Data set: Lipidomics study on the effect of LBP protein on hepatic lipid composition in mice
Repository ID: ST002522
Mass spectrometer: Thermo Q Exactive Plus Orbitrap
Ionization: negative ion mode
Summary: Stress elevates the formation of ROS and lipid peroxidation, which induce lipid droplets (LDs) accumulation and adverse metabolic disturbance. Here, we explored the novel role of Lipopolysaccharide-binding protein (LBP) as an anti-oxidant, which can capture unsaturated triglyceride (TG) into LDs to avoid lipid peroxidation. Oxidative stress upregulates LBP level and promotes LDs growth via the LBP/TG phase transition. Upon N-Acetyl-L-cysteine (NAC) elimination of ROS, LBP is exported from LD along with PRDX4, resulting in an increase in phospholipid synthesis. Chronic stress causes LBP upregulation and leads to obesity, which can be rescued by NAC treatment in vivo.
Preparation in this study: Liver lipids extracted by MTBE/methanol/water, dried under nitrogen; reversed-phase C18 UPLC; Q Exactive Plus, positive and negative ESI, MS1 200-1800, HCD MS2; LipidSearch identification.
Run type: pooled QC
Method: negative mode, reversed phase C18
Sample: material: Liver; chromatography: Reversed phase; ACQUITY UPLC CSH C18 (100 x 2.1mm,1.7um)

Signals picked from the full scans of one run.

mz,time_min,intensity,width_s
281.247,2.20,2.2e5,31
718.206,2.20,1.8e5,11
507.365,2.20,1.8e5,14
510.233,2.20,1.7e5,12
639.367,2.20,1.6e5,20
678.393,2.20,1.5e5,9
832.275,2.20,1.5e5,9
620.188,2.20,1.3e5,8
786.193,2.20,1.1e5,7
227.091,2.20,1.0e5,14
255.158,2.20,9.8e4,19
604.223,2.20,9.4e4,7
1041.607,2.23,2.3e5,10
536.295,2.23,1.4e5,12
931.574,2.25,4.2e5,7
999.637,2.25,2.4e5,7
953.556,2.25,1.8e5,8
794.390,2.25,1.4e5,5
648.385,2.25,1.1e5,8
271.190,2.25,7.9e4,23
374.267,2.25,7.9e4,8
1067.624,2.25,7.8e4,10
213.075,2.25,7.4e4,22
506.286,2.27,4.6e5,11
578.217,2.27,2.3e5,12
803.277,2.27,1.6e5,10
770.304,2.27,1.5e5,11
699.239,2.27,1.1e5,10
563.269,2.27,1.1e5,10
342.263,2.27,7.9e4,5
667.304,2.30,8.7e5,12
608.249,2.30,5.8e5,12
676.235,2.30,4.5e5,11
682.253,2.30,3.9e5,12
390.266,2.30,3.3e5,11
562.251,2.30,2.1e5,11
537.253,2.30,1.5e5,9
797.261,2.30,1.4e5,10
658.354,2.30,1.3e5,8
812.209,2.30,1.2e5,11
646.203,2.30,1.2e5,10
377.083,2.30,1.1e5,23
598.241,2.30,1.0e5,11
714.191,2.30,9.8e4,10
630.238,2.30,8.1e4,12
614.266,2.32,7.6e5,12
592.359,2.32,5.2e5,18
735.291,2.32,3.3e5,14
697.352,2.32,3.0e5,15
729.274,2.32,2.2e5,11
957.589,2.32,2.2e5,8
744.223,2.32,2.2e5,15
536.250,2.32,1.5e5,11
524.332,2.32,1.3e5,10
979.572,2.32,1.2e5,6
257.101,2.32,7.1e4,10
750.239,2.34,1.3e5,15
1100.597,2.34,1.1e5,7
664.416,2.36,7.3e5,11
256.953,2.36,7.3e5,52
524.296,2.36,6.7e5,15
684.405,2.36,1.6e5,11
677.238,2.36,1.2e5,14
732.402,2.36,9.5e4,12
698.420,2.39,2.7e5,12
218.981,2.39,9.1e4,27
214.998,2.39,7.4e4,29
701.423,2.41,6.9e5,12
526.348,2.41,3.9e5,12
680.410,2.41,1.1e5,15
718.414,2.41,1.0e5,11
769.410,2.41,8.9e4,7
691.395,2.43,5.6e5,11
504.307,2.43,4.0e5,16
653.403,2.43,3.7e5,12
511.301,2.43,3.0e5,11
508.301,2.43,1.4e5,11
418.294,2.43,1.2e5,11
704.410,2.43,8.6e4,16
783.330,2.43,8.4e4,8
622.331,2.46,2.4e5,12
504.269,2.46,9.0e4,12
690.317,2.46,8.5e4,14
436.281,2.50,8.2e5,12
451.285,2.50,1.2e5,11
596.354,2.50,9.4e4,9
423.255,2.50,8.4e4,9
552.364,2.52,2.9e5,11
580.359,2.52,1.1e5,15
316.946,2.55,2.9e5,33
312.252,2.55,1.9e5,10
215.020,2.55,1.1e5,23
265.146,2.57,7.9e5,33
301.215,2.57,5.8e5,11
462.296,2.57,2.8e5,11
438.297,2.57,1.7e5,12
409.276,2.57,8.7e4,12
378.916,2.59,5.8e5,33
534.278,2.59,1.5e5,12
258.914,2.59,1.1e5,45
